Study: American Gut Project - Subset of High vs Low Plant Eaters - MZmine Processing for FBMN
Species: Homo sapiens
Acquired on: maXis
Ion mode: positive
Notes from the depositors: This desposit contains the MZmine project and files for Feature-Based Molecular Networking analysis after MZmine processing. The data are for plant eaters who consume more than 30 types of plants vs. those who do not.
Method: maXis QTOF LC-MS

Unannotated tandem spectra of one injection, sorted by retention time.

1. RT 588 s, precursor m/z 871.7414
417.2506,2% / 419.3083,4% / 430.2608,3% / 431.2724,6% / 432.2769,4% / 432.3145,2% / 433.3272,2% / 445.2876,6% / 445.3346,3% / 446.2944,7% / 447.2983,4% / 459.3024,7% / 460.3148,14% / 461.3191,11% / 476.3204,2% / 491.3339,3% / 505.3225,8% / 519.3394,3% / 533.3567,38% / 534.3624,14% / 565.3709,2% / 592.3825,18% / 593.3903,49% / 594.3941,21% / 595.4040,7% / 867.8188,3% / 868.8253,3% / 871.7418,100%

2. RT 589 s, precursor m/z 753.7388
92.0815,1% / 109.0842,1% / 171.1470,1% / 180.2164,1% / 213.2061,1% / 227.2533,1% / 229.2530,1% / 264.2775,1% / 274.2784,1% / 284.3169,1% / 312.3563,2% / 317.3101,1% / 323.3383,1% / 442.3797,1% / 678.7201,1% / 693.4640,1% / 709.5291,1% / 735.5566,1% / 741.5776,1% / 746.5023,1% / 750.7137,1% / 750.9139,1% / 751.6153,1% / 751.7186,1% / 751.7573,3% / 751.8813,1% / 752.1525,1% / 753.7385,100%

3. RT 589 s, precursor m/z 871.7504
405.2967,6% / 418.2964,5% / 431.2879,8% / 432.3245,5% / 434.2941,5% / 434.3370,9% / 444.2871,5% / 445.2945,5% / 445.3273,6% / 446.2961,12% / 447.3064,11% / 459.3094,9% / 460.3222,13% / 461.3258,15% / 473.3313,7% / 492.3562,5% / 493.3474,7% / 505.3314,11% / 506.3261,9% / 517.3208,5% / 533.3640,67% / 534.3607,25% / 592.3876,25% / 593.3962,100% / 594.3999,37% / 595.3990,7% / 867.8218,6% / 871.7513,99%

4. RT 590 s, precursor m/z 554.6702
101.0931,6% / 122.1265,6% / 166.1315,6% / 172.2009,7% / 187.2261,6% / 190.1229,6% / 257.3192,5% / 270.3378,8% / 284.3550,39% / 285.3568,9% / 287.2134,5% / 288.3490,6% / 296.3520,7% / 302.3659,6% / 303.3657,6% / 316.3848,5% / 534.6407,9% / 536.4233,7% / 536.5978,6% / 536.6535,100% / 537.6546,8% / 538.6651,10% / 551.4829,8% / 551.6517,7% / 551.7547,8% / 552.5762,10% / 552.6767,5% / 554.6689,48%

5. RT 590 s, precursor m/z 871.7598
115.1001,5% / 283.3264,12% / 360.2412,5% / 393.3167,5% / 419.3327,5% / 433.3350,11% / 443.4562,5% / 447.3150,7% / 459.3069,8% / 460.3276,20% / 461.3329,11% / 462.3314,6% / 463.3471,6% / 474.3524,5% / 476.3564,8% / 477.2905,5% / 478.0196,6% / 505.3220,8% / 506.3383,6% / 519.3502,10% / 533.3718,51% / 534.3688,27% / 592.3950,29% / 593.4017,96% / 594.4054,36% / 867.8558,5% / 869.7546,12% / 871.7664,100%

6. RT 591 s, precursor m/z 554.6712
81.0927,8% / 95.1071,11% / 121.1280,7% / 125.1589,8% / 135.1077,6% / 141.1032,10% / 145.1254,6% / 148.1561,5% / 231.1837,5% / 252.2372,5% / 270.3341,26% / 284.3549,21% / 296.3599,14% / 297.3595,8% / 528.9507,5% / 534.6074,5% / 535.6307,5% / 536.6550,100% / 536.8887,6% / 537.6557,13% / 538.6595,8% / 539.6636,5% / 551.7498,10% / 552.5435,8% / 552.6004,5% / 552.6641,9% / 552.7399,5% / 554.6724,46%

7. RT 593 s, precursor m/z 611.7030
81.0877,7% / 82.0921,9% / 83.1037,27% / 85.1191,10% / 89.0788,4% / 95.1061,5% / 97.1239,7% / 101.0813,6% / 111.1428,5% / 115.1044,4% / 121.1298,14% / 125.1603,8% / 149.1638,8% / 167.1822,7% / 181.2014,4% / 195.2173,10% / 198.1707,5% / 199.2140,7% / 223.2531,5% / 227.2535,10% / 247.3004,16% / 265.3118,53% / 266.3286,11% / 283.3310,38% / 284.3297,15% / 299.3233,9% / 311.3699,100% / 312.3675,17%

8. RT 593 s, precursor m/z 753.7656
129.0902,1% / 147.1260,1% / 203.1572,2% / 228.2517,4% / 234.2814,1% / 255.2806,2% / 256.2807,2% / 283.3259,1% / 284.3224,1% / 311.3765,2% / 501.5523,1% / 525.4890,1% / 530.6371,1% / 554.4855,1% / 603.7068,3% / 635.1806,2% / 692.5054,1% / 709.5568,2% / 709.7072,1% / 727.6606,1% / 740.7582,1% / 742.1949,1% / 743.2958,1% / 743.8464,1% / 749.7861,2% / 751.6702,3% / 751.7725,12% / 753.7639,100%

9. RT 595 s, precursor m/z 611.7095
79.0716,5% / 81.0891,4% / 93.0914,3% / 97.0847,3% / 97.1264,7% / 109.1263,3% / 115.1020,3% / 121.1300,3% / 139.1451,5% / 143.1395,3% / 153.1641,3% / 157.1579,3% / 167.1810,4% / 181.2002,6% / 213.2364,3% / 227.2552,5% / 241.2726,5% / 247.3031,16% / 248.3071,4% / 265.3168,48% / 266.3213,10% / 283.3314,47% / 284.3405,11% / 299.3260,8% / 311.3711,100% / 312.3747,10% / 313.3868,4% / 548.6586,3%

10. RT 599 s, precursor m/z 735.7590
99.1050,1% / 219.2344,1% / 227.2584,3% / 236.2093,1% / 255.1859,1% / 255.2974,2% / 283.3305,1% / 288.1794,1% / 310.3557,2% / 311.3696,2% / 312.3780,1% / 474.4910,2% / 498.4991,1% / 732.7314,1% / 732.8176,9% / 733.8176,7% / 735.7574,100%

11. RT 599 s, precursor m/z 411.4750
91.0757,3% / 123.1473,2% / 130.1030,3% / 146.1335,2% / 172.1456,4% / 173.1301,2% / 181.1196,3% / 182.1262,3% / 183.1434,5% / 184.1228,2% / 185.1528,5% / 186.1584,7% / 187.1673,51% / 187.8334,2% / 188.1763,9% / 199.1709,10% / 200.1849,4% / 201.1914,8% / 202.1838,3% / 205.2496,3% / 212.1838,3% / 213.1929,6% / 215.2034,3% / 293.2972,2% / 382.4453,2% / 396.4527,7% / 409.4160,2% / 411.4738,100%

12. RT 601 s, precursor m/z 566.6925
82.0837,6% / 93.0898,1% / 95.1071,1% / 102.1138,1% / 109.0926,1% / 121.1296,2% / 135.1494,1% / 211.2599,2% / 236.2946,2% / 264.3330,100% / 267.3274,1% / 282.3045,1% / 282.3488,14% / 283.3477,2% / 518.6525,3% / 530.6655,6% / 531.6638,2% / 548.6794,29% / 549.6771,8% / 550.6805,1% / 563.6300,3% / 564.6279,3% / 566.6918,4%

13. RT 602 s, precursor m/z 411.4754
93.0925,2% / 117.1005,2% / 139.1699,2% / 144.1190,2% / 156.0754,2% / 157.1125,2% / 158.1289,2% / 161.1469,2% / 171.1362,4% / 172.1407,2% / 174.1578,4% / 185.1546,6% / 186.1612,20% / 187.1689,47% / 187.2004,2% / 188.1718,5% / 191.2232,2% / 199.1715,15% / 200.1796,6% / 201.1895,9% / 211.1662,2% / 213.1548,2% / 213.1914,8% / 372.3961,2% / 396.4497,2% / 409.3633,2% / 409.4737,3% / 411.4773,100%

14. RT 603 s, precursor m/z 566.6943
79.0712,3% / 81.0893,5% / 82.0857,6% / 84.1025,3% / 95.1081,5% / 96.1072,2% / 121.1290,4% / 184.2207,3% / 236.2944,10% / 247.3009,3% / 254.3119,4% / 266.3354,5% / 268.3309,3% / 282.3495,44% / 283.3528,7% / 518.6584,8% / 519.6640,4% / 530.6669,17% / 531.6727,6% / 548.6807,100% / 549.5480,2% / 549.6870,27% / 549.8702,2% / 550.6784,2% / 563.5273,3% / 563.6427,8% / 564.6292,7% / 566.6944,5%

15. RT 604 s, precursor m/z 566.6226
82.0735,3% / 98.9949,2% / 121.1175,2% / 131.1005,3% / 135.1307,2% / 199.1759,2% / 203.1731,2% / 222.1672,2% / 236.2687,3% / 252.2987,8% / 253.3013,3% / 264.3023,100% / 265.3055,13% / 282.3182,10% / 285.3295,2% / 292.3421,3% / 293.3399,2% / 311.3312,2% / 312.3743,2% / 518.6006,3% / 519.6002,2% / 530.5973,7% / 548.6096,33% / 549.5458,2% / 549.6119,10% / 550.6257,3% / 563.5717,2% / 564.5371,3%

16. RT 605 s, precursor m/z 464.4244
84.0818,4% / 95.0829,3% / 109.1011,3% / 118.0575,4% / 160.9733,4% / 172.1172,4% / 201.1502,5% / 205.1584,6% / 206.9324,3% / 217.1662,3% / 227.9525,3% / 241.1795,4% / 254.1886,4% / 257.1978,5% / 270.2279,3% / 282.2210,12% / 283.2144,3% / 308.2372,6% / 309.2390,6% / 325.2840,4% / 336.9288,3% / 386.8198,4% / 387.7973,4% / 420.3594,3% / 444.3395,6% / 444.3855,3% / 462.4097,39% / 464.4236,100%

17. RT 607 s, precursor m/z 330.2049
106.9689,9% / 109.1030,10% / 124.0862,71% / 148.0853,27% / 149.0725,9% / 165.1158,35% / 166.1210,27% / 180.8859,15% / 190.8717,12% / 200.8688,18% / 204.8910,14% / 207.1253,100% / 208.1244,16% / 208.8847,17% / 226.8931,36% / 227.8941,10% / 233.1888,12% / 238.8928,16% / 246.8637,9% / 247.2426,13% / 264.8714,18% / 270.9084,13% / 278.0803,10% / 282.8832,89% / 284.8881,15% / 290.8862,15% / 324.3732,10% / 326.9141,10%

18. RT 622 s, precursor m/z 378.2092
126.9829,6% / 163.0183,7% / 165.0337,13% / 238.0744,6% / 259.8625,7% / 270.8680,7% / 276.8769,10% / 285.1331,8% / 286.8675,5% / 293.9048,6% / 314.8581,7% / 321.8761,5% / 327.9240,9% / 332.8684,14% / 333.1501,10% / 333.1736,8% / 334.1740,8% / 335.1675,46% / 336.1715,10% / 337.1864,13% / 351.1767,11% / 353.1743,18% / 353.8039,6% / 354.1760,12% / 354.9228,6% / 355.1907,100% / 356.1963,38% / 370.9794,5%

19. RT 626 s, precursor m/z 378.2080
127.9839,8% / 130.9857,9% / 151.0165,8% / 158.0041,8% / 159.9809,11% / 176.9918,12% / 180.9944,9% / 208.0151,8% / 213.0297,8% / 226.9007,9% / 229.0448,19% / 243.0647,8% / 258.8727,11% / 288.8395,9% / 293.7677,9% / 314.8534,17% / 327.1099,10% / 333.1761,14% / 335.1654,52% / 336.1663,24% / 337.1682,13% / 337.1870,17% / 351.1854,14% / 353.1828,36% / 355.1924,100% / 356.1961,32% / 362.0373,10% / 375.2149,13%

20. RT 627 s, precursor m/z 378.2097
138.9821,10% / 146.9728,7% / 148.9990,9% / 156.9807,9% / 187.0005,8% / 190.8729,10% / 198.9971,6% / 226.9004,7% / 227.2063,7% / 250.0631,9% / 255.0644,8% / 257.0847,8% / 257.1332,7% / 279.0928,7% / 291.8571,7% / 297.1202,9% / 306.8130,7% / 329.8477,9% / 334.1624,12% / 335.1664,39% / 336.1650,12% / 336.8360,7% / 337.1838,13% / 338.1844,12% / 341.8438,6% / 353.1834,14% / 355.1930,100% / 356.1951,21%

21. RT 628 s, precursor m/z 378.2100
134.9890,12% / 139.9942,21% / 167.0110,23% / 180.0284,12% / 191.0154,18% / 196.0249,13% / 224.0533,12% / 226.8958,17% / 235.0859,15% / 278.0903,14% / 294.8265,15% / 316.3634,14% / 330.3472,12% / 331.1254,14% / 331.8587,15% / 332.8343,15% / 333.1644,14% / 335.1639,87% / 336.1674,21% / 337.1864,26% / 351.1618,16% / 351.1862,13% / 353.1724,40% / 355.1957,100% / 356.1886,25% / 357.1833,13% / 357.2064,14% / 376.1884,12%

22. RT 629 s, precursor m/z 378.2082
123.1069,7% / 130.9781,6% / 134.9868,7% / 140.9993,9% / 151.0198,12% / 155.0091,11% / 166.0058,10% / 184.9855,7% / 201.0308,11% / 227.1956,15% / 231.2215,8% / 241.0648,7% / 263.1019,7% / 310.8393,6% / 311.3555,7% / 326.3491,6% / 328.1245,7% / 331.2154,10% / 331.8607,9% / 333.1735,11% / 335.1649,40% / 336.1638,11% / 338.1990,7% / 345.6732,6% / 353.1937,12% / 355.1960,100% / 356.1977,33% / 378.2054,8%

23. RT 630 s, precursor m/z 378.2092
106.0509,5% / 125.0061,6% / 141.0015,7% / 157.0270,5% / 163.0081,5% / 164.9992,7% / 166.9801,8% / 227.2020,8% / 270.0913,8% / 276.8669,6% / 307.3646,5% / 315.1016,5% / 329.8324,9% / 332.1523,7% / 332.8687,8% / 333.1532,12% / 333.1848,9% / 334.1521,7% / 335.1727,41% / 336.1800,21% / 337.1836,7% / 338.1884,10% / 353.1762,23% / 354.1750,8% / 355.1416,6% / 355.1944,100% / 356.1963,40% / 359.4390,6%

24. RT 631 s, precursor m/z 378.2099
96.9733,6% / 140.9780,7% / 146.0143,6% / 156.0162,6% / 165.0002,6% / 165.0346,12% / 171.0103,10% / 198.8974,8% / 205.0405,8% / 219.0302,6% / 273.0828,6% / 283.1363,6% / 289.1168,9% / 315.1661,6% / 325.8412,6% / 331.1353,8% / 333.1742,8% / 334.1505,7% / 335.1651,37% / 336.1619,10% / 336.8034,6% / 337.1752,8% / 338.1841,6% / 351.3271,7% / 353.1747,18% / 354.1776,6% / 355.1936,100% / 356.1962,25%

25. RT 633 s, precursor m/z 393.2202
140.9990,22% / 147.9940,10% / 149.0244,14% / 151.0195,14% / 152.9929,14% / 155.0129,12% / 167.0399,12% / 176.0291,10% / 176.9888,9% / 189.0470,9% / 203.0314,11% / 203.9826,10% / 226.0628,12% / 254.8873,10% / 283.1008,12% / 303.1278,10% / 307.1386,29% / 309.6617,11% / 327.1597,25% / 328.1623,12% / 329.1768,49% / 333.1506,21% / 334.1706,13% / 345.1802,13% / 347.1488,11% / 347.1891,100% / 364.8114,10% / 365.2039,53%

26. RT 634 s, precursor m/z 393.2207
129.9704,10% / 134.9745,10% / 149.0199,12% / 167.0218,9% / 169.0319,8% / 170.0020,9% / 177.9885,11% / 188.9967,8% / 205.0669,13% / 207.0796,12% / 223.8944,9% / 228.8954,12% / 234.9222,9% / 305.1219,11% / 323.1241,9% / 325.1460,24% / 327.1664,9% / 329.1750,25% / 330.1835,12% / 335.1574,11% / 336.1672,11% / 345.1950,24% / 347.1860,100% / 348.1889,14% / 362.3011,8% / 365.1971,32% / 373.2369,9% / 381.7358,9%

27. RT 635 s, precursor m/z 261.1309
97.0990,12% / 129.8677,9% / 143.9486,4% / 152.9308,15% / 154.8312,7% / 172.9409,13% / 180.8852,19% / 185.8632,10% / 186.9398,13% / 204.8296,11% / 209.8751,13% / 214.9320,4% / 216.8533,11% / 220.9560,7% / 228.8759,18% / 232.9053,19% / 236.8964,19% / 236.9181,14% / 241.8802,13% / 249.9163,20% / 255.9182,13% / 261.1309,100%

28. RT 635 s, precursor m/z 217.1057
87.9596,9% / 90.9447,15% / 113.9627,34% / 114.9713,9% / 130.9773,15% / 133.9241,9% / 139.8869,9% / 149.0020,21% / 168.9915,9% / 170.9511,14% / 175.9701,20% / 179.0060,8% / 192.9275,13% / 192.9613,10% / 193.0374,12% / 193.9848,9% / 202.1353,18% / 217.1050,100%

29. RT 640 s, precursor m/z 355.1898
107.0926,13% / 188.0262,14% / 189.0461,16% / 197.0121,22% / 218.9908,13% / 229.9319,17% / 238.0074,13% / 238.0650,18% / 240.0912,15% / 250.9777,18% / 252.8414,16% / 269.8578,23% / 271.0916,14% / 273.8528,16% / 276.8761,23% / 300.8443,13% / 311.9142,16% / 314.8977,14% / 319.3283,14% / 320.3599,16% / 329.8696,19% / 331.8569,100% / 332.8425,20% / 333.8477,23% / 338.3452,13% / 339.8766,15% / 349.1840,16% / 353.1914,16%

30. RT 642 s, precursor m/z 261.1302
169.0006,26% / 188.9210,14% / 190.8601,16% / 195.9784,15% / 196.9005,20% / 196.9969,11% / 198.8852,12% / 199.0058,11% / 199.9767,16% / 213.8795,18% / 217.9201,16% / 218.0272,16% / 223.9396,14% / 227.8976,13% / 237.9074,13% / 237.9627,14% / 244.1631,7% / 248.8971,16% / 254.8899,13% / 261.1336,100%

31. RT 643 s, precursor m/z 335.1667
107.9520,19% / 127.9973,18% / 132.9611,15% / 138.9831,22% / 146.9822,16% / 190.8720,19% / 208.8771,17% / 215.0475,19% / 219.8776,29% / 227.8904,16% / 228.2010,20% / 238.0627,16% / 241.0596,17% / 252.0796,16% / 253.8865,20% / 264.8762,16% / 269.0800,25% / 280.1171,17% / 281.8762,15% / 282.8816,36% / 289.8696,16% / 297.9252,16% / 314.1538,19% / 331.1266,19% / 331.8382,18% / 333.1505,47% / 333.2834,16% / 335.1635,100%

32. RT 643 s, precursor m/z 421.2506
138.9855,9% / 156.9862,8% / 180.0243,9% / 184.9924,9% / 192.9691,9% / 206.9295,12% / 214.0198,10% / 243.0958,9% / 249.1234,10% / 299.1363,9% / 314.8705,9% / 333.1788,17% / 337.1848,13% / 353.1741,20% / 354.1884,9% / 355.1951,100% / 356.1982,19% / 357.2116,46% / 359.2175,9% / 370.8590,10% / 375.2208,40% / 376.1090,10% / 376.2292,13% / 378.7954,14% / 385.3209,9% / 393.2278,14% / 395.7950,10% / 397.2418,10%

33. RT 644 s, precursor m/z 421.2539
125.9679,12% / 154.0361,15% / 155.0146,10% / 165.0350,15% / 179.0492,19% / 188.0094,11% / 212.0130,12% / 227.1981,11% / 246.9012,13% / 261.0535,10% / 278.8014,11% / 308.7990,19% / 331.1426,15% / 335.1676,19% / 337.1689,13% / 346.9405,10% / 354.1869,13% / 355.1937,63% / 356.1984,21% / 356.3105,16% / 357.2216,12% / 375.2167,100% / 376.2219,15% / 377.8488,10% / 388.8380,14% / 391.6655,10% / 393.2277,14% / 410.1668,11%

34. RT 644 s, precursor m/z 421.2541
99.1163,15% / 151.0186,30% / 159.9768,20% / 160.0202,24% / 202.0367,22% / 238.0631,23% / 241.0672,18% / 247.9293,16% / 255.0639,27% / 256.0730,16% / 290.8122,16% / 332.2237,22% / 335.1620,33% / 343.0009,16% / 351.8280,19% / 353.1753,35% / 355.1906,51% / 356.1933,17% / 357.2029,69% / 359.3163,23% / 375.1447,21% / 375.2198,100% / 376.2141,23% / 378.2911,16% / 381.7346,16% / 391.2521,20% / 393.2236,63% / 410.6969,18%

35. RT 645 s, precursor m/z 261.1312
95.0820,10% / 114.9497,17% / 164.9859,9% / 172.9545,12% / 174.9643,5% / 179.9855,6% / 188.0146,11% / 213.9832,11% / 216.8979,17% / 217.9152,10% / 227.1372,12% / 237.9698,13% / 242.1379,9% / 246.8037,5% / 251.0152,7% / 253.8354,10% / 254.8426,9% / 255.9148,12% / 261.1297,100%

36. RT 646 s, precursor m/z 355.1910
87.0358,15% / 122.1023,14% / 178.9792,15% / 194.1161,14% / 228.8961,16% / 232.0553,14% / 233.8391,15% / 241.8662,18% / 243.8615,23% / 248.8984,20% / 250.0421,15% / 254.0815,15% / 255.7287,14% / 271.8552,14% / 273.8551,20% / 274.7661,20% / 275.8678,16% / 289.0723,18% / 290.2965,17% / 294.1119,15% / 303.8622,24% / 314.3152,19% / 328.9691,13% / 330.8435,21% / 331.8560,100% / 336.1855,15% / 348.3340,17% / 353.1901,24%

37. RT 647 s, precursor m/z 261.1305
132.9673,10% / 147.0104,9% / 162.9940,16% / 171.9234,16% / 179.0013,9% / 184.9927,27% / 186.9381,16% / 191.9811,9% / 216.7928,14% / 218.9298,14% / 222.8469,14% / 224.8893,15% / 235.0810,16% / 236.9067,14% / 241.8825,9% / 249.9068,16% / 255.9164,24% / 258.2064,10% / 259.1117,7% / 261.1310,100%

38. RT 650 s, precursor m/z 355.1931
116.9734,18% / 117.9590,15% / 143.9602,16% / 158.9946,14% / 190.9880,14% / 208.8820,24% / 211.9866,15% / 224.8546,14% / 226.0654,17% / 240.8539,21% / 277.8592,16% / 283.1718,21% / 284.0646,15% / 285.0086,17% / 285.2878,16% / 285.9591,19% / 292.9364,19% / 304.8652,21% / 318.8328,15% / 323.3342,18% / 327.8412,19% / 329.8567,17% / 330.9545,17% / 331.8571,100% / 332.8651,26% / 334.3237,17% / 336.1767,24% / 348.1901,22%

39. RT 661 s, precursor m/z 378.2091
108.9558,4% / 119.0862,5% / 140.9982,6% / 148.1217,4% / 178.9809,5% / 193.0639,5% / 204.0633,4% / 227.1929,7% / 241.0748,8% / 324.8483,4% / 326.8884,5% / 327.3625,4% / 329.1174,4% / 331.1353,8% / 332.8746,5% / 333.1703,12% / 334.1595,13% / 335.1656,59% / 336.1703,9% / 337.1857,17% / 351.1806,5% / 353.1738,16% / 353.1998,9% / 355.1913,100% / 356.1934,31% / 357.1971,4% / 358.1824,4% / 375.2097,7%

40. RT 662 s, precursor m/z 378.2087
140.9979,7% / 146.9733,11% / 151.0207,6% / 151.9911,8% / 152.9993,11% / 165.0062,10% / 165.9697,7% / 174.9841,9% / 227.1877,6% / 229.0657,8% / 239.0526,7% / 255.0608,8% / 257.0887,9% / 269.0909,10% / 314.1431,8% / 331.2139,8% / 333.1507,21% / 335.1701,44% / 336.1693,6% / 337.1803,30% / 338.1903,9% / 339.2026,9% / 351.1570,11% / 351.1815,8% / 353.1770,14% / 354.1868,7% / 355.1894,100% / 356.1924,13%

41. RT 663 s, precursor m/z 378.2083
81.0717,8% / 146.9916,8% / 154.9771,7% / 155.0123,9% / 156.9919,6% / 182.0043,8% / 187.9845,6% / 243.0746,8% / 246.8107,9% / 257.0917,7% / 278.8721,9% / 281.1033,8% / 294.8579,7% / 312.8584,8% / 333.1362,7% / 333.1516,7% / 334.1556,8% / 335.1689,57% / 336.1711,14% / 337.1837,18% / 338.1947,8% / 344.8420,7% / 351.1732,7% / 353.1707,7% / 353.1990,8% / 355.1919,100% / 356.1937,17% / 363.8812,8%

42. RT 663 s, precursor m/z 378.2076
81.0680,8% / 97.9677,9% / 111.9702,7% / 113.9792,13% / 128.9607,7% / 129.0681,7% / 130.9764,8% / 140.9987,10% / 144.9944,8% / 164.9988,7% / 172.9916,8% / 210.0335,7% / 215.0575,9% / 224.0450,7% / 237.0618,7% / 255.0694,8% / 333.1736,16% / 334.1606,14% / 335.1704,44% / 336.1656,9% / 337.1833,25% / 338.1874,14% / 351.1630,10% / 353.1803,8% / 354.1775,8% / 355.1929,100% / 356.1970,34% / 356.3280,8%

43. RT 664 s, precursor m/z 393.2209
105.0701,11% / 120.9586,13% / 149.0215,31% / 155.0144,29% / 164.0250,13% / 186.9327,19% / 189.0829,13% / 193.0327,11% / 193.0654,18% / 233.0325,13% / 236.8850,13% / 242.9436,14% / 243.0589,12% / 248.0970,12% / 270.9840,11% / 274.8379,11% / 297.1281,11% / 301.8457,13% / 307.1344,47% / 311.1696,13% / 327.1565,22% / 329.1826,20% / 347.1890,100% / 348.1921,19% / 352.3326,18% / 358.8152,13% / 365.1967,51% / 366.1979,13%

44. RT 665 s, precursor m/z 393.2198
90.9454,19% / 125.1279,14% / 149.0235,39% / 152.9968,18% / 165.0329,29% / 167.0305,24% / 168.9927,13% / 181.0884,14% / 201.0191,20% / 223.0537,16% / 226.8925,22% / 228.8892,19% / 254.8895,21% / 277.0844,12% / 294.9522,13% / 295.1180,13% / 296.0088,16% / 323.1212,13% / 327.1562,17% / 329.1768,49% / 336.3292,12% / 347.1825,100% / 347.3112,12% / 348.1911,40% / 350.9543,12% / 365.1925,27% / 366.1964,19% / 370.1994,13%

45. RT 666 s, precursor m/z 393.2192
137.0051,14% / 138.9849,10% / 149.0264,22% / 152.9975,13% / 155.0145,10% / 157.9750,10% / 165.0316,13% / 166.9821,10% / 179.0536,15% / 192.9951,15% / 193.0696,11% / 231.1107,14% / 255.0650,10% / 256.9943,13% / 263.0779,12% / 269.0831,20% / 318.0659,14% / 327.1659,40% / 329.1755,45% / 331.0920,13% / 335.1844,14% / 347.1924,100% / 348.1898,30% / 356.3549,13% / 365.2048,19% / 376.8696,11% / 389.7762,12% / 393.2170,19%

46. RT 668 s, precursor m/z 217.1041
78.9311,12% / 131.9739,10% / 143.9464,13% / 149.9552,12% / 150.9124,11% / 151.9407,33% / 162.9750,6% / 164.9039,12% / 169.9454,8% / 192.9687,9% / 193.0012,11% / 195.0489,11% / 217.1062,100%

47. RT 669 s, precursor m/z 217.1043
84.9380,11% / 107.0840,11% / 109.1002,7% / 113.9619,6% / 114.9706,15% / 120.0300,10% / 123.9829,10% / 141.9897,8% / 144.9692,6% / 151.9396,15% / 154.9901,11% / 159.0562,5% / 165.9816,6% / 181.1472,10% / 193.1412,13% / 200.1223,9% / 200.1583,9% / 202.1310,10% / 217.1029,100%

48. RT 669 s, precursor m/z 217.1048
84.0809,8% / 98.9753,8% / 113.0998,12% / 131.9608,7% / 135.9420,12% / 140.9397,5% / 141.1533,4% / 144.0756,7% / 151.9350,4% / 154.8772,6% / 158.0794,7% / 159.9672,9% / 173.9851,6% / 182.9196,6% / 193.9778,10% / 198.9122,5% / 217.1040,100%

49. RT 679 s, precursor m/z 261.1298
102.0936,11% / 129.0517,8% / 142.9498,10% / 142.9702,7% / 149.0021,7% / 167.9514,9% / 169.9949,9% / 188.0385,5% / 193.9768,6% / 199.8226,9% / 216.9271,8% / 223.0042,9% / 223.9771,4% / 236.8821,11% / 237.1097,6% / 237.9491,6% / 246.2123,13% / 261.1315,100%

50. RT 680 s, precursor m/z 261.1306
84.9621,10% / 127.0751,7% / 166.9889,11% / 184.9931,6% / 189.0041,5% / 191.0548,9% / 198.8989,5% / 203.0650,6% / 205.0499,5% / 215.0177,5% / 215.9249,5% / 240.9212,3% / 244.1738,7% / 255.8355,6% / 259.0339,8% / 259.1245,9% / 261.1300,100%

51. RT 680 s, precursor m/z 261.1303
113.0538,8% / 132.9564,8% / 159.9676,6% / 184.9553,5% / 188.9211,7% / 189.9849,8% / 197.1646,6% / 197.8902,5% / 199.1012,9% / 203.0067,7% / 212.8920,8% / 214.1186,8% / 218.9751,9% / 219.0927,7% / 224.9670,8% / 236.8853,6% / 241.1679,11% / 243.0283,8% / 255.8450,6% / 259.1169,8% / 261.1319,100%
